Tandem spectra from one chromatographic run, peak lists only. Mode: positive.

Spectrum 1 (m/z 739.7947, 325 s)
| m/z | height % |
| ----- | ----- |
| 111.0989 | 3 |
| 285.8976 | 14 |
| 320.0856 | 3 |
| 345.8490 | 3 |
| 347.2190 | 3 |
| 347.8483 | 37 |
| 348.8465 | 9 |
| 363.8571 | 6 |
| 365.8612 | 100 |
| 366.8723 | 5 |
| 367.8582 | 4 |
| 368.8772 | 4 |
| 386.8660 | 3 |
| 443.2094 | 4 |
| 445.8270 | 77 |
| 446.8556 | 4 |
| 560.2667 | 3 |
| 643.9989 | 4 |

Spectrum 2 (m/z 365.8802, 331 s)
| m/z | height % |
| ----- | ----- |
| 110.0736 | 7 |
| 152.0561 | 10 |
| 164.0886 | 6 |
| 165.0491 | 7 |
| 165.1104 | 8 |
| 191.1243 | 6 |
| 233.1469 | 6 |
| 249.8721 | 47 |
| 252.1346 | 9 |
| 267.8836 | 27 |
| 268.1760 | 7 |
| 268.8904 | 8 |
| 270.9316 | 13 |
| 271.1121 | 6 |
| 281.1486 | 9 |
| 284.2953 | 8 |
| 285.8950 | 100 |
| 310.1810 | 7 |

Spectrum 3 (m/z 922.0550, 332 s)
| m/z | height % |
| ----- | ----- |
| 205.1278 | 21 |
| 338.9078 | 19 |
| 347.8501 | 17 |
| 350.8959 | 66 |
| 383.6776 | 22 |
| 430.1834 | 16 |
| 430.8601 | 100 |
| 434.9351 | 15 |
| 436.8786 | 20 |
| 445.8186 | 31 |
| 533.2610 | 22 |
| 548.2746 | 20 |
| 620.7269 | 16 |
| 652.0783 | 15 |
| 675.3122 | 18 |
| 694.3385 | 22 |
| 762.3870 | 30 |
| 856.6032 | 18 |

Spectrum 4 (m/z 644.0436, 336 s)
| m/z | height % |
| ----- | ----- |
| 127.0370 | 6 |
| 189.0820 | 6 |
| 250.0877 | 6 |
| 267.8831 | 14 |
| 268.8929 | 8 |
| 270.8971 | 8 |
| 285.8870 | 42 |
| 288.8918 | 7 |
| 288.9138 | 6 |
| 290.9059 | 17 |
| 347.8464 | 47 |
| 348.8676 | 7 |
| 350.8509 | 10 |
| 365.8606 | 100 |
| 366.8618 | 6 |
| 368.8686 | 10 |
| 445.8197 | 12 |
| 449.4319 | 8 |

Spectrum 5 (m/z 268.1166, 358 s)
| m/z | height % |
| ----- | ----- |
| 95.0483 | 5 |
| 107.0624 | 6 |
| 110.0699 | 6 |
| 120.0306 | 5 |
| 122.0229 | 6 |
| 136.0622 | 100 |
| 136.9251 | 11 |
| 137.0636 | 6 |
| 159.1028 | 5 |
| 165.9156 | 6 |
| 172.9500 | 12 |
| 177.1057 | 5 |
| 178.0702 | 6 |
| 183.0705 | 5 |
| 187.0729 | 7 |
| 190.9748 | 7 |
| 207.9140 | 5 |
| 242.1457 | 5 |

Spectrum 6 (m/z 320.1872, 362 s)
| m/z | height % |
| ----- | ----- |
| 98.0607 | 10 |
| 112.0895 | 3 |
| 127.0841 | 4 |
| 128.0912 | 4 |
| 134.0585 | 4 |
| 136.0766 | 4 |
| 137.0814 | 3 |
| 155.0821 | 12 |
| 188.1051 | 8 |
| 191.0818 | 3 |
| 216.1025 | 15 |
| 233.1291 | 37 |
| 234.1311 | 10 |
| 261.1233 | 100 |
| 262.1254 | 12 |
| 263.1330 | 3 |
| 275.1491 | 6 |
| 303.1477 | 5 |

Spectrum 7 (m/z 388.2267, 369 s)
| m/z | height % |
| ----- | ----- |
| 118.0844 | 14 |
| 136.0643 | 12 |
| 162.1028 | 10 |
| 176.9914 | 9 |
| 178.0942 | 11 |
| 179.1203 | 77 |
| 181.1331 | 53 |
| 183.1464 | 15 |
| 207.1109 | 34 |
| 209.1310 | 62 |
| 210.1335 | 19 |
| 211.1413 | 26 |
| 226.1551 | 15 |
| 238.1554 | 100 |
| 239.1609 | 26 |
| 304.1667 | 76 |
| 306.1844 | 49 |
| 336.1695 | 18 |

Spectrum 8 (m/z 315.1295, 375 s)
| m/z | height % |
| ----- | ----- |
| 108.0409 | 10 |
| 122.0713 | 44 |
| 131.0141 | 10 |
| 139.1047 | 20 |
| 149.0596 | 19 |
| 162.0890 | 9 |
| 166.0998 | 10 |
| 169.1003 | 9 |
| 183.0602 | 16 |
| 191.0775 | 9 |
| 210.0708 | 56 |
| 220.0735 | 29 |
| 231.1263 | 12 |
| 231.9457 | 9 |
| 249.1309 | 11 |
| 249.8751 | 16 |
| 251.0974 | 100 |
| 269.1069 | 15 |

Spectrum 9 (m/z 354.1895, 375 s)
| m/z | height % |
| ----- | ----- |
| 120.0771 | 7 |
| 123.0545 | 7 |
| 136.0605 | 9 |
| 136.0791 | 21 |
| 154.1075 | 8 |
| 165.9074 | 6 |
| 180.0601 | 8 |
| 183.1153 | 6 |
| 183.1545 | 12 |
| 192.0685 | 7 |
| 197.0722 | 8 |
| 211.1104 | 100 |
| 225.0098 | 7 |
| 243.1282 | 7 |
| 268.1673 | 8 |
| 304.1696 | 8 |
| 304.9373 | 7 |
| 324.1443 | 8 |

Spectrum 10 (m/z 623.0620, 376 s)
| m/z | height % |
| ----- | ----- |
| 289.9433 | 10 |
| 290.9302 | 6 |
| 291.9391 | 6 |
| 329.9600 | 6 |
| 331.9548 | 12 |
| 333.9495 | 5 |
| 351.9604 | 9 |
| 373.9630 | 5 |
| 393.9709 | 27 |
| 413.9767 | 16 |
| 415.9725 | 15 |
| 455.9875 | 20 |
| 457.9820 | 8 |
| 475.9942 | 24 |
| 477.9893 | 39 |
| 540.0054 | 100 |
| 541.0082 | 14 |
| 558.0164 | 33 |

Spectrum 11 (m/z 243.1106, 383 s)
| m/z | height % |
| ----- | ----- |
| 109.0890 | 7 |
| 132.0713 | 6 |
| 136.9272 | 6 |
| 141.0682 | 18 |
| 141.0924 | 6 |
| 142.0625 | 6 |
| 152.0739 | 6 |
| 152.9036 | 7 |
| 166.0996 | 7 |
| 169.0911 | 6 |
| 197.0905 | 100 |
| 197.1243 | 6 |
| 198.0942 | 19 |
| 204.9521 | 7 |
| 212.0983 | 6 |
| 216.1109 | 6 |
| 225.0955 | 22 |
| 225.1426 | 7 |

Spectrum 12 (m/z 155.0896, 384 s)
| m/z | height % |
| ----- | ----- |
| 98.0538 | 15 |
| 99.0892 | 38 |
| 114.0396 | 22 |
| 127.0864 | 100 |
| 138.0577 | 26 |

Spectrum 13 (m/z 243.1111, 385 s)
| m/z | height % |
| ----- | ----- |
| 123.0299 | 4 |
| 127.0373 | 5 |
| 141.0654 | 18 |
| 141.1062 | 3 |
| 142.0718 | 15 |
| 150.0985 | 4 |
| 154.0678 | 5 |
| 166.0947 | 3 |
| 171.0244 | 6 |
| 173.1347 | 4 |
| 180.0813 | 4 |
| 197.0915 | 100 |
| 198.0955 | 13 |
| 200.1033 | 4 |
| 211.1197 | 4 |
| 225.0876 | 31 |
| 227.1337 | 4 |

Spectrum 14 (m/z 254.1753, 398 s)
| m/z | height % |
| ----- | ----- |
| 95.0472 | 6 |
| 98.0596 | 6 |
| 122.0934 | 4 |
| 125.0667 | 9 |
| 127.0809 | 9 |
| 130.9241 | 4 |
| 130.9798 | 4 |
| 155.0827 | 44 |
| 156.0853 | 6 |
| 156.1055 | 4 |
| 166.9371 | 4 |
| 167.1158 | 13 |
| 168.1184 | 8 |
| 173.1074 | 4 |
| 177.1012 | 4 |
| 181.1037 | 4 |
| 195.1136 | 100 |
| 196.1141 | 10 |

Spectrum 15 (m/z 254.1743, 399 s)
| m/z | height % |
| ----- | ----- |
| 98.0607 | 7 |
| 99.0654 | 3 |
| 110.0683 | 3 |
| 113.0532 | 2 |
| 125.0703 | 20 |
| 126.0695 | 2 |
| 127.0854 | 4 |
| 155.0810 | 32 |
| 167.1190 | 21 |
| 173.0953 | 2 |
| 193.1032 | 3 |
| 193.1680 | 2 |
| 194.1268 | 8 |
| 195.1123 | 100 |
| 196.1216 | 13 |
| 218.9359 | 2 |
| 220.1071 | 3 |
| 220.9925 | 2 |

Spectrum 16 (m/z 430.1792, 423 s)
| m/z | height % |
| ----- | ----- |
| 105.0725 | 9 |
| 130.0854 | 9 |
| 135.0249 | 9 |
| 142.0901 | 10 |
| 152.0576 | 100 |
| 153.0585 | 19 |
| 176.0564 | 35 |
| 194.0663 | 56 |
| 206.0627 | 10 |
| 228.1267 | 11 |
| 248.0878 | 10 |
| 257.1187 | 13 |
| 278.0863 | 37 |
| 280.0845 | 9 |
| 296.1039 | 10 |
| 297.1019 | 18 |
| 314.1127 | 39 |
| 315.1122 | 18 |

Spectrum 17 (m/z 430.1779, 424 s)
| m/z | height % |
| ----- | ----- |
| 116.0691 | 7 |
| 116.9932 | 6 |
| 135.0338 | 17 |
| 152.0574 | 100 |
| 174.0635 | 6 |
| 176.0564 | 21 |
| 194.0650 | 25 |
| 195.0720 | 6 |
| 204.0498 | 6 |
| 218.0613 | 9 |
| 229.1190 | 7 |
| 260.0755 | 10 |
| 278.0869 | 19 |
| 296.0971 | 17 |
| 314.1071 | 28 |
| 314.1441 | 6 |
| 315.0992 | 8 |
| 358.1608 | 6 |

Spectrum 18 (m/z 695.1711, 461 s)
| m/z | height % |
| ----- | ----- |
| 97.0263 | 3 |
| 127.0386 | 3 |
| 136.0611 | 57 |
| 177.0911 | 3 |
| 262.0946 | 3 |
| 334.9088 | 3 |
| 348.0678 | 100 |
| 349.0750 | 5 |
| 402.2164 | 3 |
| 450.0058 | 3 |
| 513.4711 | 4 |
| 547.2883 | 4 |
| 622.0231 | 31 |
| 623.0272 | 5 |
| 624.7853 | 3 |
| 636.7980 | 4 |
| 675.3019 | 3 |
| 675.9822 | 3 |

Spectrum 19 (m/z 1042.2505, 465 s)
| m/z | height % |
| ----- | ----- |
| 136.0599 | 11 |
| 348.0692 | 100 |
| 349.0810 | 19 |
| 408.0036 | 3 |
| 420.2259 | 3 |
| 430.1789 | 3 |
| 513.1835 | 3 |
| 601.7307 | 4 |
| 640.0605 | 3 |
| 641.9461 | 4 |
| 659.1707 | 4 |
| 679.2115 | 3 |
| 689.0389 | 3 |
| 695.0978 | 3 |
| 704.8283 | 3 |
| 710.6587 | 4 |
| 748.0619 | 5 |
| 775.9913 | 3 |

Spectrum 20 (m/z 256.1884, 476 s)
| m/z | height % |
| ----- | ----- |
| 98.0572 | 10 |
| 99.0891 | 5 |
| 110.0547 | 3 |
| 124.1113 | 10 |
| 127.0858 | 10 |
| 151.1182 | 5 |
| 152.1071 | 18 |
| 166.0582 | 4 |
| 167.1178 | 9 |
| 168.1467 | 9 |
| 169.1318 | 47 |
| 169.8990 | 3 |
| 170.1332 | 9 |
| 195.1056 | 4 |
| 196.1516 | 3 |
| 197.1283 | 100 |
| 198.1303 | 17 |
| 239.1519 | 5 |

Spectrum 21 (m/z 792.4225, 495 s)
| m/z | height % |
| ----- | ----- |
| 181.0966 | 20 |
| 187.1077 | 14 |
| 215.1348 | 16 |
| 255.1344 | 19 |
| 286.1376 | 23 |
| 546.2926 | 19 |
| 558.2924 | 15 |
| 576.2991 | 48 |
| 577.2951 | 19 |
| 594.3114 | 17 |
| 678.3267 | 15 |
| 738.3527 | 67 |
| 756.3668 | 91 |
| 757.3737 | 33 |
| 774.3698 | 100 |
| 775.3751 | 40 |
| 776.3826 | 13 |
| 790.3721 | 17 |

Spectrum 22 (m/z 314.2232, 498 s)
| m/z | height % |
| ----- | ----- |
| 102.0560 | 4 |
| 110.0688 | 6 |
| 112.0817 | 4 |
| 120.0811 | 7 |
| 136.0778 | 3 |
| 137.1083 | 5 |
| 142.0679 | 4 |
| 169.1333 | 100 |
| 170.1375 | 12 |
| 171.1487 | 4 |
| 180.0855 | 26 |
| 183.1493 | 5 |
| 197.1269 | 26 |
| 215.1348 | 7 |
| 217.1549 | 14 |
| 248.1119 | 7 |
| 271.1725 | 4 |
| 292.1145 | 3 |

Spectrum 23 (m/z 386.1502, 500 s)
| m/z | height % |
| ----- | ----- |
| 110.0723 | 12 |
| 129.1005 | 14 |
| 173.0945 | 11 |
| 173.1290 | 15 |
| 178.0735 | 100 |
| 179.0768 | 11 |
| 183.1495 | 21 |
| 189.0928 | 11 |
| 190.0737 | 75 |
| 191.0726 | 29 |
| 194.0707 | 16 |
| 208.0835 | 63 |
| 224.0802 | 14 |
| 229.1550 | 12 |
| 234.0630 | 12 |
| 236.0767 | 32 |
| 254.0897 | 93 |
| 270.0872 | 31 |

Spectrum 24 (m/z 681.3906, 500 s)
| m/z | height % |
| ----- | ----- |
| 155.0801 | 30 |
| 171.0799 | 24 |
| 183.1494 | 14 |
| 189.0903 | 16 |
| 211.1441 | 17 |
| 226.1207 | 23 |
| 244.1319 | 24 |
| 245.1288 | 13 |
| 268.1338 | 20 |
| 286.1750 | 24 |
| 341.1812 | 27 |
| 353.2270 | 12 |
| 396.1909 | 23 |
| 456.2372 | 26 |
| 527.2718 | 13 |
| 553.3006 | 100 |
| 554.3106 | 34 |
| 555.3065 | 16 |

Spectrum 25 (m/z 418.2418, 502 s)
| m/z | height % |
| ----- | ----- |
| 127.0861 | 49 |
| 129.1015 | 31 |
| 141.1019 | 31 |
| 148.0570 | 30 |
| 155.0803 | 100 |
| 169.0971 | 31 |
| 169.1304 | 32 |
| 183.1484 | 48 |
| 189.0877 | 59 |
| 197.1298 | 23 |
| 199.1109 | 26 |
| 211.1401 | 26 |
| 225.0891 | 25 |
| 229.1159 | 28 |
| 244.1337 | 52 |
| 268.1292 | 40 |
| 286.1399 | 32 |
| 325.1497 | 35 |

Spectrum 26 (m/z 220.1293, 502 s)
| m/z | height % |
| ----- | ----- |
| 95.0494 | 23 |
| 96.0769 | 11 |
| 98.0236 | 43 |
| 103.0723 | 7 |
| 113.0592 | 15 |
| 116.0311 | 18 |
| 121.0632 | 7 |
| 124.0765 | 100 |
| 134.0739 | 8 |
| 142.0857 | 18 |
| 143.0922 | 6 |
| 161.1306 | 7 |
| 178.0374 | 7 |
| 184.0985 | 33 |
| 185.0979 | 7 |
| 194.0482 | 6 |
| 202.1072 | 59 |
| 203.1085 | 9 |

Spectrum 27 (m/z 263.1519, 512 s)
| m/z | height % |
| ----- | ----- |
| 98.0957 | 3 |
| 102.9862 | 3 |
| 103.0536 | 10 |
| 104.0558 | 3 |
| 107.0512 | 2 |
| 116.0701 | 23 |
| 120.0800 | 100 |
| 121.0845 | 12 |
| 136.0592 | 3 |
| 148.0755 | 3 |
| 149.0606 | 2 |
| 152.0720 | 2 |
| 161.0848 | 2 |
| 166.0895 | 5 |
| 172.1113 | 2 |
| 218.1291 | 3 |
| 219.0840 | 4 |
| 261.0891 | 2 |

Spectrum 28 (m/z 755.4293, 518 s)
| m/z | height % |
| ----- | ----- |
| 167.0824 | 9 |
| 184.1058 | 9 |
| 211.1485 | 12 |
| 212.1044 | 91 |
| 213.0964 | 7 |
| 226.1175 | 7 |
| 229.1552 | 100 |
| 230.1587 | 8 |
| 244.1281 | 8 |
| 263.1386 | 9 |
| 316.1497 | 10 |
| 325.1892 | 8 |
| 326.1955 | 7 |
| 413.2069 | 8 |
| 427.2465 | 8 |
| 440.2530 | 82 |
| 441.2549 | 19 |
| 527.2493 | 14 |

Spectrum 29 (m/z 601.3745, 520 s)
| m/z | height % |
| ----- | ----- |
| 194.1187 | 30 |
| 211.1425 | 29 |
| 212.1281 | 42 |
| 229.1537 | 58 |
| 230.1374 | 100 |
| 248.1491 | 27 |
| 261.1608 | 39 |
| 291.1696 | 37 |
| 309.1815 | 68 |
| 318.1313 | 20 |
| 326.2077 | 84 |
| 327.1976 | 17 |
| 337.1763 | 18 |
| 342.2370 | 17 |
| 517.3008 | 36 |
| 547.3109 | 39 |
| 565.3192 | 34 |
| 566.3212 | 16 |

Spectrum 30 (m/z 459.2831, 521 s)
| m/z | height % |
| ----- | ----- |
| 98.0605 | 5 |
| 126.0557 | 5 |
| 167.1166 | 2 |
| 169.1335 | 22 |
| 170.1358 | 2 |
| 195.1143 | 5 |
| 197.1283 | 16 |
| 198.1341 | 2 |
| 263.1397 | 100 |
| 264.1435 | 17 |
| 360.1930 | 68 |
| 361.1949 | 16 |
| 362.1985 | 4 |

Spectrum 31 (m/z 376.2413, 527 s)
| m/z | height % |
| ----- | ----- |
| 120.0812 | 67 |
| 121.0810 | 16 |
| 148.0767 | 8 |
| 169.1352 | 8 |
| 181.1025 | 11 |
| 183.1441 | 9 |
| 192.1040 | 8 |
| 201.0738 | 8 |
| 201.1336 | 8 |
| 211.1115 | 8 |
| 217.0900 | 8 |
| 217.1331 | 30 |
| 229.1541 | 100 |
| 229.1960 | 8 |
| 230.1605 | 12 |
| 261.1181 | 12 |
| 263.1402 | 9 |
| 315.1700 | 11 |

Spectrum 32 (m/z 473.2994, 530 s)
| m/z | height % |
| ----- | ----- |
| 120.0805 | 22 |
| 181.0967 | 7 |
| 183.1506 | 10 |
| 197.1276 | 15 |
| 217.1343 | 41 |
| 225.1249 | 9 |
| 226.1262 | 8 |
| 227.1384 | 6 |
| 228.1398 | 9 |
| 229.0985 | 7 |
| 229.1150 | 8 |
| 229.1540 | 100 |
| 230.1590 | 9 |
| 231.1148 | 13 |
| 243.1337 | 7 |
| 244.1355 | 8 |
| 245.1290 | 14 |
| 259.1080 | 11 |

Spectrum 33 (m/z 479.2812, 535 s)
| m/z | height % |
| ----- | ----- |
| 115.0868 | 17 |
| 181.0972 | 43 |
| 183.1481 | 18 |
| 198.1236 | 19 |
| 199.1076 | 14 |
| 209.0913 | 55 |
| 211.1434 | 9 |
| 217.1180 | 74 |
| 218.1205 | 9 |
| 226.1187 | 70 |
| 296.1587 | 24 |
| 306.1433 | 9 |
| 314.1703 | 100 |
| 315.1751 | 16 |
| 323.1714 | 28 |
| 406.2071 | 12 |
| 434.2033 | 26 |
| 436.2551 | 24 |

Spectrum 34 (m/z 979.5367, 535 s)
| m/z | height % |
| ----- | ----- |
| 226.1148 | 22 |
| 314.1707 | 100 |
| 315.1699 | 44 |
| 316.1809 | 26 |
| 436.2557 | 32 |
| 437.2483 | 23 |
| 452.2524 | 17 |
| 459.2036 | 16 |
| 524.3079 | 18 |
| 574.1175 | 20 |
| 644.3282 | 25 |
| 645.3390 | 28 |
| 666.3300 | 16 |
| 878.3632 | 21 |
| 878.4162 | 24 |
| 917.5259 | 17 |
| 961.4719 | 16 |
| 976.3410 | 21 |

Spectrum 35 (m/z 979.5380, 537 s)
| m/z | height % |
| ----- | ----- |
| 215.1405 | 25 |
| 226.1217 | 28 |
| 244.1261 | 33 |
| 258.1076 | 34 |
| 314.1718 | 100 |
| 315.1734 | 69 |
| 434.2066 | 31 |
| 435.2127 | 25 |
| 524.3149 | 20 |
| 535.2487 | 22 |
| 574.1277 | 22 |
| 644.3466 | 26 |
| 645.3456 | 26 |
| 666.3174 | 21 |
| 691.3052 | 21 |
| 877.3432 | 25 |
| 878.4172 | 28 |
| 975.3580 | 43 |

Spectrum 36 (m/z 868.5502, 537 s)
| m/z | height % |
| ----- | ----- |
| 136.0741 | 43 |
| 159.0908 | 44 |
| 183.1485 | 41 |
| 217.0755 | 51 |
| 229.1528 | 58 |
| 263.1373 | 77 |
| 300.1450 | 43 |
| 314.1615 | 47 |
| 326.1712 | 100 |
| 344.1402 | 71 |
| 376.1439 | 43 |
| 408.2011 | 46 |
| 532.2574 | 42 |
| 537.2739 | 43 |
| 570.3575 | 49 |
| 588.3104 | 57 |
| 605.2531 | 43 |
| 643.9997 | 45 |

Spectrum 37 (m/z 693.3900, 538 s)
| m/z | height % |
| ----- | ----- |
| 155.0821 | 41 |
| 169.1331 | 57 |
| 175.1107 | 15 |
| 226.1581 | 28 |
| 229.1537 | 17 |
| 254.0884 | 14 |
| 254.1507 | 52 |
| 266.1147 | 33 |
| 272.1611 | 70 |
| 329.1828 | 42 |
| 337.1853 | 54 |
| 338.1887 | 23 |
| 365.1830 | 37 |
| 394.2101 | 17 |
| 422.2049 | 100 |
| 423.2106 | 36 |
| 590.3276 | 22 |
| 622.0317 | 25 |

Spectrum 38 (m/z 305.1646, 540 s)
| m/z | height % |
| ----- | ----- |
| 111.0891 | 12 |
| 112.0760 | 100 |
| 115.0889 | 11 |
| 120.0885 | 11 |
| 130.0528 | 19 |
| 130.1045 | 12 |
| 135.0301 | 9 |
| 143.1155 | 11 |
| 144.1004 | 26 |
| 145.0983 | 14 |
| 146.0950 | 10 |
| 147.0712 | 12 |
| 162.0905 | 34 |
| 208.0974 | 22 |
| 209.0978 | 11 |
| 225.1007 | 10 |
| 228.0946 | 10 |
| 234.1130 | 10 |

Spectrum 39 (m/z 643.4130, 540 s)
| m/z | height % |
| ----- | ----- |
| 127.0846 | 18 |
| 155.0813 | 36 |
| 156.0829 | 12 |
| 183.1488 | 100 |
| 184.1517 | 12 |
| 201.1242 | 11 |
| 211.1431 | 49 |
| 217.1324 | 11 |
| 229.1115 | 12 |
| 229.1550 | 22 |
| 245.1259 | 22 |
| 245.1841 | 18 |
| 253.1153 | 11 |
| 279.1032 | 14 |
| 284.1440 | 13 |
| 342.2385 | 75 |
| 343.2422 | 13 |
| 357.1745 | 11 |

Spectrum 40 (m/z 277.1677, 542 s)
| m/z | height % |
| ----- | ----- |
| 107.0485 | 38 |
| 114.0506 | 6 |
| 118.0647 | 17 |
| 121.0657 | 6 |
| 123.1216 | 7 |
| 136.0758 | 100 |
| 137.0843 | 22 |
| 146.0812 | 7 |
| 167.0676 | 6 |
| 168.0833 | 19 |
| 171.1119 | 13 |
| 185.1039 | 34 |
| 186.1104 | 12 |
| 205.1380 | 7 |
| 231.1102 | 37 |
| 232.1252 | 10 |
| 234.1373 | 10 |
| 250.1609 | 6 |

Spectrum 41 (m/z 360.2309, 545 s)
| m/z | height % |
| ----- | ----- |
| 132.1058 | 7 |
| 138.0927 | 5 |
| 150.0503 | 6 |
| 150.0817 | 12 |
| 152.0522 | 5 |
| 153.0359 | 5 |
| 155.1175 | 14 |
| 157.1045 | 6 |
| 183.1142 | 5 |
| 184.0976 | 14 |
| 197.0891 | 5 |
| 199.0909 | 6 |
| 201.1226 | 100 |
| 202.1258 | 11 |
| 272.1064 | 6 |
| 273.1226 | 8 |
| 289.1518 | 5 |
| 301.1206 | 7 |

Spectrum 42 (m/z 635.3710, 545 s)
| m/z | height % |
| ----- | ----- |
| 152.0568 | 3 |
| 195.1107 | 6 |
| 199.1105 | 4 |
| 211.1469 | 8 |
| 213.1263 | 3 |
| 217.1184 | 49 |
| 218.1224 | 4 |
| 229.1208 | 4 |
| 268.1642 | 4 |
| 294.1805 | 5 |
| 296.1617 | 10 |
| 314.1716 | 100 |
| 315.1770 | 13 |
| 316.1784 | 3 |
| 391.2289 | 5 |
| 419.2288 | 3 |
| 427.2459 | 3 |
| 617.3295 | 3 |

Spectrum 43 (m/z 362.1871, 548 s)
| m/z | height % |
| ----- | ----- |
| 116.0752 | 10 |
| 120.0844 | 9 |
| 126.0544 | 14 |
| 130.0497 | 8 |
| 148.0620 | 12 |
| 150.0756 | 14 |
| 152.0556 | 23 |
| 165.0776 | 12 |
| 174.0657 | 8 |
| 177.1053 | 8 |
| 201.1237 | 21 |
| 202.1285 | 16 |
| 215.0489 | 9 |
| 229.1129 | 9 |
| 231.0718 | 13 |
| 249.0834 | 100 |
| 249.1292 | 13 |
| 250.0901 | 12 |

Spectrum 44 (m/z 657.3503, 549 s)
| m/z | height % |
| ----- | ----- |
| 120.0823 | 53 |
| 130.0613 | 38 |
| 213.0963 | 36 |
| 214.1264 | 39 |
| 223.0706 | 36 |
| 229.1554 | 49 |
| 244.1257 | 64 |
| 245.1266 | 43 |
| 294.1855 | 35 |
| 314.1790 | 54 |
| 353.1921 | 38 |
| 392.1154 | 37 |
| 413.2458 | 36 |
| 532.7654 | 37 |
| 556.2810 | 100 |
| 595.3239 | 75 |
| 613.2958 | 36 |
| 639.3068 | 35 |

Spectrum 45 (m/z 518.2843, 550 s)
| m/z | height % |
| ----- | ----- |
| 126.0560 | 4 |
| 183.1078 | 3 |
| 245.1267 | 13 |
| 263.1400 | 9 |
| 275.1199 | 3 |
| 278.1281 | 4 |
| 306.1057 | 46 |
| 307.1143 | 6 |
| 350.2200 | 4 |
| 360.1959 | 5 |
| 372.1461 | 3 |
| 373.1845 | 16 |
| 418.1931 | 4 |
| 419.1910 | 100 |
| 420.1905 | 23 |
| 421.1882 | 6 |
| 474.2550 | 3 |
| 481.9872 | 3 |

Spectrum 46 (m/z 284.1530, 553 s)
| m/z | height % |
| ----- | ----- |
| 104.0648 | 7 |
| 121.0215 | 6 |
| 124.0738 | 8 |
| 125.0690 | 14 |
| 130.0664 | 100 |
| 132.0752 | 7 |
| 136.0768 | 6 |
| 145.0721 | 6 |
| 153.0658 | 18 |
| 159.0968 | 7 |
| 160.0097 | 5 |
| 177.1220 | 6 |
| 180.9891 | 6 |
| 242.0343 | 6 |
| 247.0390 | 6 |
| 266.9128 | 7 |
| 269.1208 | 6 |
| 279.1651 | 6 |

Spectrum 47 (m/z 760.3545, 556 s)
| m/z | height % |
| ----- | ----- |
| 185.0924 | 8 |
| 203.0724 | 4 |
| 203.1022 | 100 |
| 204.1065 | 12 |
| 213.0861 | 67 |
| 214.0874 | 7 |
| 247.1085 | 9 |
| 256.1285 | 8 |
| 274.1394 | 10 |
| 279.0885 | 4 |
| 284.1237 | 56 |
| 468.2222 | 6 |
| 486.2209 | 16 |
| 487.1794 | 27 |
| 488.1852 | 12 |
| 531.2181 | 5 |
| 558.2159 | 24 |
| 559.2197 | 9 |

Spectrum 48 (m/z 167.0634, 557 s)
| m/z | height % |
| ----- | ----- |
| 115.0080 | 9 |
| 116.0050 | 6 |
| 119.0016 | 5 |
| 133.0125 | 39 |
| 134.0136 | 7 |
| 135.0111 | 8 |
| 138.9919 | 6 |
| 139.0639 | 6 |
| 149.0460 | 8 |
| 150.0467 | 9 |
| 151.0235 | 100 |
| 152.0215 | 20 |
| 153.0194 | 18 |

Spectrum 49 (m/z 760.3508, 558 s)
| m/z | height % |
| ----- | ----- |
| 183.1477 | 12 |
| 185.0906 | 15 |
| 203.1012 | 97 |
| 204.1075 | 15 |
| 213.0869 | 100 |
| 214.0869 | 9 |
| 266.1108 | 10 |
| 270.1121 | 10 |
| 274.1373 | 10 |
| 284.1231 | 31 |
| 427.1789 | 8 |
| 468.2081 | 8 |
| 486.2141 | 14 |
| 487.1751 | 15 |
| 487.2243 | 12 |
| 488.1760 | 11 |
| 558.2198 | 16 |
| 756.3660 | 8 |

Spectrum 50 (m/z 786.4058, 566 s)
| m/z | height % |
| ----- | ----- |
| 213.0869 | 56 |
| 214.0888 | 6 |
| 229.1556 | 100 |
| 230.1585 | 13 |
| 231.1628 | 4 |
| 247.1046 | 5 |
| 256.1352 | 4 |
| 284.1242 | 26 |
| 300.1896 | 9 |
| 348.0737 | 7 |
| 372.1563 | 4 |
| 441.1879 | 4 |
| 487.1805 | 25 |
| 488.1828 | 7 |
| 512.2689 | 13 |
| 513.2760 | 3 |
| 530.2228 | 4 |
| 558.2184 | 12 |

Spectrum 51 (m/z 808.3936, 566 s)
| m/z | height % |
| ----- | ----- |
| 134.0424 | 17 |
| 136.0600 | 59 |
| 137.0598 | 25 |
| 155.0783 | 27 |
| 187.1125 | 18 |
| 314.1121 | 15 |
| 322.1675 | 23 |
| 348.0724 | 100 |
| 348.1811 | 16 |
| 349.0735 | 15 |
| 367.1367 | 17 |
| 448.2050 | 15 |
| 486.1475 | 18 |
| 647.2712 | 16 |
| 695.2664 | 27 |
| 696.2895 | 17 |
| 725.2535 | 20 |
| 804.7342 | 17 |

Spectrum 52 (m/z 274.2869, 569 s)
| m/z | height % |
| ----- | ----- |
| 98.9858 | 3 |
| 102.0953 | 7 |
| 106.0864 | 20 |
| 113.0628 | 3 |
| 123.0799 | 3 |
| 127.0502 | 3 |
| 129.1512 | 3 |
| 142.0622 | 2 |
| 154.9431 | 3 |
| 185.0756 | 3 |
| 212.2373 | 5 |
| 230.2490 | 24 |
| 231.2478 | 4 |
| 256.1520 | 2 |
| 256.2633 | 100 |
| 257.0424 | 3 |
| 257.2654 | 12 |

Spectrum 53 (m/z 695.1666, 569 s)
| m/z | height % |
| ----- | ----- |
| 136.0615 | 46 |
| 137.0629 | 3 |
| 213.0175 | 3 |
| 330.0535 | 3 |
| 348.0720 | 100 |
| 349.0731 | 15 |
| 350.0731 | 3 |
| 622.0284 | 3 |

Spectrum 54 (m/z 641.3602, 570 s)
| m/z | height % |
| ----- | ----- |
| 120.0798 | 29 |
| 136.0622 | 12 |
| 183.1491 | 100 |
| 209.0936 | 11 |
| 211.1420 | 23 |
| 217.1315 | 18 |
| 229.1524 | 19 |
| 245.1312 | 18 |
| 286.1765 | 53 |
| 287.1779 | 14 |
| 330.2178 | 34 |
| 331.2233 | 11 |
| 348.0679 | 15 |
| 356.1588 | 10 |
| 425.2189 | 17 |
| 433.2437 | 19 |
| 453.2138 | 15 |
| 538.2979 | 29 |

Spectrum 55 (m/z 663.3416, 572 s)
| m/z | height % |
| ----- | ----- |
| 136.0644 | 76 |
| 199.1047 | 27 |
| 210.1136 | 20 |
| 229.1536 | 41 |
| 295.1665 | 20 |
| 328.1157 | 21 |
| 339.1668 | 21 |
| 348.0759 | 100 |
| 352.2073 | 20 |
| 410.1569 | 21 |
| 427.1997 | 21 |
| 429.2120 | 22 |
| 483.1145 | 22 |
| 493.2012 | 76 |
| 560.2886 | 86 |
| 606.2701 | 26 |
| 622.0244 | 46 |
| 661.3297 | 24 |

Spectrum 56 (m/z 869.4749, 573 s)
| m/z | height % |
| ----- | ----- |
| 136.0647 | 23 |
| 213.0853 | 10 |
| 217.1240 | 20 |
| 229.1498 | 9 |
| 245.1238 | 11 |
| 312.1563 | 10 |
| 344.1797 | 36 |
| 345.1823 | 15 |
| 348.0687 | 100 |
| 349.0705 | 21 |
| 360.1839 | 9 |
| 392.0426 | 11 |
| 397.1979 | 10 |
| 523.2084 | 10 |
| 526.1340 | 9 |
| 589.3062 | 12 |
| 606.3055 | 10 |
| 822.8873 | 9 |

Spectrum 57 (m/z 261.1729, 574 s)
| m/z | height % |
| ----- | ----- |
| 103.0532 | 7 |
| 105.0671 | 5 |
| 113.0326 | 6 |
| 114.0415 | 6 |
| 114.0913 | 14 |
| 115.0921 | 3 |
| 120.0804 | 100 |
| 121.0848 | 10 |
| 132.0834 | 8 |
| 133.0864 | 3 |
| 136.0691 | 3 |
| 156.0983 | 3 |
| 158.0228 | 3 |
| 183.1032 | 5 |
| 188.1417 | 33 |
| 189.1481 | 8 |
| 198.1294 | 4 |
| 216.1387 | 12 |

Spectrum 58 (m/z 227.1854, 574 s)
| m/z | height % |
| ----- | ----- |
| 109.0666 | 6 |
| 113.0322 | 5 |
| 114.0914 | 7 |
| 122.0578 | 7 |
| 138.0965 | 8 |
| 141.0763 | 5 |
| 143.1121 | 6 |
| 153.0077 | 5 |
| 154.1564 | 17 |
| 157.0764 | 5 |
| 176.0312 | 5 |
| 182.1537 | 5 |
| 194.0374 | 6 |
| 200.1842 | 7 |
| 210.0786 | 100 |
| 211.0806 | 12 |
| 212.0786 | 5 |
| 225.0479 | 7 |

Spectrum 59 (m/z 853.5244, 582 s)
| m/z | height % |
| ----- | ----- |
| 136.0626 | 51 |
| 183.1492 | 90 |
| 211.1434 | 34 |
| 266.1091 | 40 |
| 324.2306 | 31 |
| 348.0730 | 81 |
| 385.1917 | 44 |
| 386.2008 | 29 |
| 413.1787 | 97 |
| 414.1824 | 35 |
| 441.3026 | 67 |
| 510.2332 | 31 |
| 511.2314 | 42 |
| 595.3238 | 68 |
| 596.3278 | 30 |
| 623.3194 | 100 |
| 624.3276 | 26 |
| 736.4070 | 31 |

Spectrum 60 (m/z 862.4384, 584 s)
| m/z | height % |
| ----- | ----- |
| 166.0881 | 15 |
| 169.1338 | 25 |
| 217.1378 | 8 |
| 229.1561 | 14 |
| 263.1410 | 100 |
| 264.1385 | 18 |
| 298.1733 | 14 |
| 326.1697 | 38 |
| 348.0728 | 29 |
| 349.0619 | 12 |
| 372.1559 | 27 |
| 373.1614 | 10 |
| 392.1783 | 11 |
| 443.2321 | 15 |
| 471.2278 | 15 |
| 511.2102 | 7 |
| 588.3006 | 14 |
| 600.2672 | 25 |

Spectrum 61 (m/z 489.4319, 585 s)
| m/z | height % |
| ----- | ----- |
| 130.0488 | 13 |
| 156.0843 | 8 |
| 167.1110 | 10 |
| 181.1018 | 11 |
| 183.0885 | 9 |
| 184.0426 | 11 |
| 195.1104 | 12 |
| 209.1247 | 10 |
| 240.1084 | 14 |
| 285.0914 | 9 |
| 368.1271 | 9 |
| 410.1829 | 10 |
| 426.3287 | 14 |
| 427.3465 | 10 |
| 444.3502 | 100 |
| 445.3530 | 41 |
| 446.3513 | 28 |
| 447.3598 | 12 |

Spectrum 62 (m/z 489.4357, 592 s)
| m/z | height % |
| ----- | ----- |
| 109.0981 | 7 |
| 113.0368 | 11 |
| 119.0509 | 7 |
| 120.0817 | 9 |
| 121.0331 | 7 |
| 131.0348 | 8 |
| 173.0931 | 11 |
| 181.0673 | 7 |
| 187.0791 | 7 |
| 196.0797 | 8 |
| 211.0738 | 8 |
| 244.1309 | 7 |
| 247.1446 | 8 |
| 330.3858 | 9 |
| 432.2105 | 7 |
| 444.3493 | 100 |
| 445.3530 | 25 |
| 446.3385 | 25 |

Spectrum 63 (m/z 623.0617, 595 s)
| m/z | height % |
| ----- | ----- |
| 125.9919 | 5 |
| 269.9353 | 6 |
| 287.9455 | 5 |
| 289.9429 | 8 |
| 329.9545 | 5 |
| 331.9537 | 13 |
| 351.9576 | 8 |
| 373.9613 | 5 |
| 393.9722 | 24 |
| 413.9778 | 14 |
| 415.9714 | 18 |
| 455.9871 | 19 |
| 475.9915 | 23 |
| 477.9883 | 41 |
| 540.0050 | 100 |
| 541.0071 | 13 |
| 558.0187 | 31 |
| 559.0152 | 6 |

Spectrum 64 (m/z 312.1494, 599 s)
| m/z | height % |
| ----- | ----- |
| 98.0599 | 6 |
| 135.1077 | 6 |
| 149.0571 | 7 |
| 156.0827 | 29 |
| 168.0837 | 7 |
| 180.0855 | 10 |
| 188.0681 | 9 |
| 194.0944 | 14 |
| 207.0880 | 7 |
| 222.0897 | 8 |
| 223.0870 | 8 |
| 240.1035 | 9 |
| 241.0963 | 6 |
| 251.1082 | 7 |
| 268.0748 | 7 |
| 295.1091 | 100 |
| 296.1118 | 20 |
| 310.1565 | 10 |

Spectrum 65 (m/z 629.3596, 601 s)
| m/z | height % |
| ----- | ----- |
| 128.0653 | 43 |
| 147.0740 | 45 |
| 148.0706 | 50 |
| 159.0782 | 48 |
| 173.0960 | 58 |
| 174.0970 | 48 |
| 195.0698 | 43 |
| 235.0056 | 60 |
| 318.1321 | 45 |
| 332.1666 | 44 |
| 344.1555 | 55 |
| 348.0700 | 100 |
| 367.1271 | 43 |
| 430.2016 | 47 |
| 464.1414 | 43 |
| 625.0469 | 43 |
| 627.2278 | 42 |
| 627.3882 | 73 |

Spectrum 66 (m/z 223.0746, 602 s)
| m/z | height % |
| ----- | ----- |
| 105.0651 | 17 |
| 109.0716 | 29 |
| 131.0716 | 20 |
| 132.0859 | 18 |
| 133.0801 | 19 |
| 145.0734 | 21 |
| 150.9700 | 16 |
| 155.0171 | 16 |
| 156.0919 | 23 |
| 163.0967 | 22 |
| 191.0022 | 68 |
| 197.0525 | 16 |
| 207.0325 | 100 |
| 208.1027 | 26 |
| 209.0126 | 87 |
| 210.0109 | 23 |
| 211.0059 | 18 |
| 212.0963 | 20 |

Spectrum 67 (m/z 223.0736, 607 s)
| m/z | height % |
| ----- | ----- |
| 130.0632 | 15 |
| 139.0415 | 19 |
| 152.0677 | 14 |
| 164.1252 | 18 |
| 164.9878 | 20 |
| 169.0406 | 14 |
| 172.0951 | 17 |
| 178.0203 | 17 |
| 186.9688 | 14 |
| 190.9969 | 62 |
| 192.9792 | 16 |
| 205.9333 | 15 |
| 207.0308 | 41 |
| 208.0294 | 19 |
| 208.1407 | 18 |
| 209.0095 | 100 |
| 211.0011 | 23 |
| 213.0043 | 19 |

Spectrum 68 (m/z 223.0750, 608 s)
| m/z | height % |
| ----- | ----- |
| 105.0728 | 30 |
| 119.0598 | 21 |
| 123.0559 | 19 |
| 132.0828 | 17 |
| 133.1000 | 17 |
| 153.1292 | 15 |
| 164.1158 | 20 |
| 166.0568 | 17 |
| 171.0275 | 20 |
| 177.0661 | 18 |
| 177.1334 | 19 |
| 190.9973 | 74 |
| 191.0856 | 18 |
| 194.0370 | 15 |
| 207.0327 | 45 |
| 208.0347 | 22 |
| 209.0109 | 100 |
| 210.0058 | 20 |

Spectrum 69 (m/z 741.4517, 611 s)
| m/z | height % |
| ----- | ----- |
| 136.0621 | 15 |
| 171.1053 | 10 |
| 231.1698 | 14 |
| 232.1194 | 10 |
| 255.1139 | 56 |
| 275.1476 | 10 |
| 283.1062 | 100 |
| 284.1122 | 31 |
| 285.1160 | 10 |
| 307.1681 | 10 |
| 348.0730 | 20 |
| 380.1608 | 60 |
| 381.1633 | 28 |
| 492.1991 | 10 |
| 493.2400 | 21 |
| 494.2397 | 11 |
| 606.3311 | 10 |
| 716.6675 | 10 |

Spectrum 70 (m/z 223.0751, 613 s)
| m/z | height % |
| ----- | ----- |
| 121.0500 | 14 |
| 124.0405 | 13 |
| 137.0692 | 16 |
| 139.0800 | 19 |
| 147.0554 | 14 |
| 149.0335 | 26 |
| 165.0213 | 13 |
| 169.0592 | 16 |
| 171.9500 | 12 |
| 177.0976 | 14 |
| 179.1167 | 33 |
| 190.9987 | 46 |
| 192.9885 | 22 |
| 205.1714 | 14 |
| 207.0329 | 100 |
| 208.0292 | 22 |
| 209.0120 | 94 |
| 210.0172 | 13 |

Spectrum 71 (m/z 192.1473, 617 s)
| m/z | height % |
| ----- | ----- |
| 103.0517 | 7 |
| 107.0481 | 13 |
| 119.0500 | 100 |
| 124.0764 | 9 |
| 124.0971 | 7 |
| 135.0431 | 40 |
| 137.0775 | 7 |
| 142.9816 | 5 |
| 144.0990 | 17 |
| 146.0620 | 25 |
| 147.0637 | 10 |
| 149.0637 | 6 |
| 151.0278 | 6 |
| 165.0795 | 6 |
| 174.9785 | 16 |
| 178.1379 | 6 |
| 189.0219 | 8 |
| 190.0962 | 8 |

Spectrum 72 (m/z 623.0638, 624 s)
| m/z | height % |
| ----- | ----- |
| 267.9363 | 5 |
| 269.9383 | 6 |
| 290.9271 | 6 |
| 291.9456 | 6 |
| 331.9546 | 12 |
| 351.9615 | 10 |
| 393.9712 | 25 |
| 413.9779 | 18 |
| 414.9661 | 5 |
| 415.9734 | 16 |
| 455.9875 | 23 |
| 457.9863 | 7 |
| 475.9945 | 19 |
| 477.9905 | 37 |
| 540.0076 | 100 |
| 541.0080 | 14 |
| 558.0162 | 37 |
| 559.0175 | 7 |

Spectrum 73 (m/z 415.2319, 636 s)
| m/z | height % |
| ----- | ----- |
| 97.0715 | 8 |
| 107.0846 | 25 |
| 117.0675 | 10 |
| 119.0848 | 100 |
| 120.0888 | 15 |
| 121.0306 | 6 |
| 133.0266 | 7 |
| 135.0844 | 12 |
| 136.0850 | 8 |
| 160.9756 | 8 |
| 164.9973 | 6 |
| 181.1283 | 8 |
| 203.0768 | 9 |
| 276.2063 | 7 |
| 287.1376 | 9 |
| 336.2143 | 6 |
| 346.1013 | 6 |
| 413.2086 | 9 |

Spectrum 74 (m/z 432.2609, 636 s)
| m/z | height % |
| ----- | ----- |
| 107.0863 | 25 |
| 119.0856 | 100 |
| 119.1270 | 6 |
| 120.0881 | 8 |
| 127.0463 | 8 |
| 135.0800 | 55 |
| 137.0919 | 7 |
| 141.0719 | 6 |
| 147.0641 | 8 |
| 171.0750 | 7 |
| 171.0966 | 6 |
| 192.1440 | 8 |
| 194.1485 | 8 |
| 239.1450 | 7 |
| 297.1791 | 7 |
| 308.1187 | 9 |
| 388.1917 | 8 |
| 390.1790 | 8 |

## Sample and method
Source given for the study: Colostethus panamansis
Instrument: maXis
Setting: ventral skin
Medium: R2A broth
Extract: ethyl acetate
Title: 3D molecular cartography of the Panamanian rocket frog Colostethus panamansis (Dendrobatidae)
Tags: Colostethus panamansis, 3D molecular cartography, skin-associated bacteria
